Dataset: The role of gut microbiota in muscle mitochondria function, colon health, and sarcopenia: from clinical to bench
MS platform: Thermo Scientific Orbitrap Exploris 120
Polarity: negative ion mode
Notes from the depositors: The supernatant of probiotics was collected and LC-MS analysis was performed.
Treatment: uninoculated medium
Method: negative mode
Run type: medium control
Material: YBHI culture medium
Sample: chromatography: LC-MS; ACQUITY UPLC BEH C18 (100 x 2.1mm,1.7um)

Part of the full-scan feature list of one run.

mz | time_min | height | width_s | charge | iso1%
390.2 | 1.74 | 6.6e5 | 3 | - | -
491.3 | 1.74 | 6.6e5 | 3 | - | -
511.3 | 1.74 | 6.2e5 | 4 | - | -
183.0 | 1.74 | 6.1e5 | 4 | - | -
440.2 | 1.74 | 6.1e5 | 3 | - | -
384.2 | 1.74 | 6.0e5 | 3 | - | -
415.2 | 1.74 | 5.2e5 | 3 | - | -
368.2 | 1.74 | 5.2e5 | 3 | - | -
393.1 | 1.74 | 4.5e5 | 5 | - | -
285.1 | 1.74 | 4.5e5 | 9 | - | -
212.0 | 1.74 | 4.4e5 | 5 | - | -
489.3 | 1.74 | 4.4e5 | 4 | - | -
240.1 | 1.74 | 2.7e5 | 6 | - | -
254.1 | 1.74 | 2.4e5 | 5 | - | -
476.2 | 1.74 | 2.0e5 | 4 | - | -
283.1 | 1.75 | 3.0e6 | 4 | - | -
198.0 | 1.75 | 2.3e6 | 3 | - | -
138.0 | 1.75 | 1.8e6 | 3 | - | -
75.0 | 1.75 | 1.7e6 | 11 | - | -
196.1 | 1.75 | 1.5e6 | 3 | - | -
321.1 | 1.75 | 1.2e6 | 11 | - | -
276.1 | 1.75 | 8.5e5 | 4 | - | -
191.0 | 1.75 | 6.3e5 | 4 | - | -
219.0 | 1.75 | 4.8e5 | 3 | - | -
245.1 | 1.75 | 4.8e5 | 3 | - | -
537.2 | 1.75 | 4.5e5 | 8 | - | -
154.0 | 1.75 | 4.4e5 | 3 | - | -
153.0 | 1.75 | 4.0e5 | 3 | - | -
431.1 | 1.75 | 3.3e5 | 5 | - | -
353.1 | 1.75 | 3.3e5 | 6 | - | -
355.1 | 1.75 | 2.1e5 | 8 | - | -
305.1 | 1.76 | 2.0e6 | 5 | - | -
145.1 | 1.76 | 3.9e5 | 9 | - | -
671.4 | 1.76 | 2.5e5 | 3 | - | -
737.4 | 1.76 | 2.4e5 | 3 | - | -
463.1 | 1.76 | 1.8e5 | 5 | - | -
404.2 | 1.76 | 1.4e5 | 6 | - | -
199.1 | 1.77 | 3.1e6 | 5 | - | -
396.2 | 1.77 | 2.9e6 | 6 | 1 | 19
288.1 | 1.77 | 1.9e6 | 6 | - | -
